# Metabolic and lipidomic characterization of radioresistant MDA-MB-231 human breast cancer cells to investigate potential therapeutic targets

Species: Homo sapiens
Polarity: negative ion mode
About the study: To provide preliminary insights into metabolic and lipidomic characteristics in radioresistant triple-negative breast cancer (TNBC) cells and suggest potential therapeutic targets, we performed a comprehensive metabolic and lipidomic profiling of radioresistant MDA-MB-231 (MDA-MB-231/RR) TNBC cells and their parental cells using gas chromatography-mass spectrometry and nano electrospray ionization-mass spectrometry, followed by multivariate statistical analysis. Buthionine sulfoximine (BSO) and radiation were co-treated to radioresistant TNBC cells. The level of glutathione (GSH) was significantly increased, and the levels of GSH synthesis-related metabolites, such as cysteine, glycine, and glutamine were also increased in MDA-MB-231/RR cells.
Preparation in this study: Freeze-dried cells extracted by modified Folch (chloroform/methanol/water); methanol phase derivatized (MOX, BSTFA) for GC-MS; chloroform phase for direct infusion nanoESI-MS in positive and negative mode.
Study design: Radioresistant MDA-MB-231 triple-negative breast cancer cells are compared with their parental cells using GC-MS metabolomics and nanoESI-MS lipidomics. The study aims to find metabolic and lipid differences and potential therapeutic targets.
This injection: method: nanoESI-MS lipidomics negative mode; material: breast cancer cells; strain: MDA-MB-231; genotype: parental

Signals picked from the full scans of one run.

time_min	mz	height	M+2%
0.64	873.5	2.1e3	-
0.64	622.6	2.0e3	-
0.64	592.2	5.2e3	-
0.64	835.8	3.9e3	-
0.64	776.5	3.7e3	-
0.64	809.6	3.6e3	-
0.64	810.7	3.5e3	-
0.64	762.6	3.1e3	-
0.64	816.5	3.1e3	-
0.64	540.4	3.0e3	-
0.64	1061.3	2.2e3	-
0.64	561.7	4.9e3	-
0.64	719.7	3.8e3	-
0.64	550.2	3.7e3	-
0.64	806.7	3.3e3	-
0.64	556.6	3.1e3	-
0.64	745.6	2.7e3	-
0.64	512.4	2.6e3	-
0.64	557.6	2.5e3	-
0.64	590.8	2.5e3	-
0.64	913.6	2.4e3	-
0.64	1036.1	2.3e3	-
0.64	552.6	2.2e3	-
0.64	1032.5	2.1e3	-
0.64	636.8	2.0e3	-
0.65	507.0	2.4e3	-
0.65	1089.1	2.3e3	-
0.65	871.6	2.0e3	-
0.65	558.2	4.3e3	-
0.65	864.5	3.8e3	-
0.65	819.5	3.0e3	-
0.65	836.8	2.9e3	-
0.65	533.8	2.8e3	-
0.65	510.2	2.8e3	-
0.65	1063.8	2.2e3	-
0.65	787.6	5.4e3	-
0.65	833.5	3.4e3	-
0.65	606.4	3.4e3	-
0.65	883.6	2.7e3	-
0.65	832.6	2.6e3	-
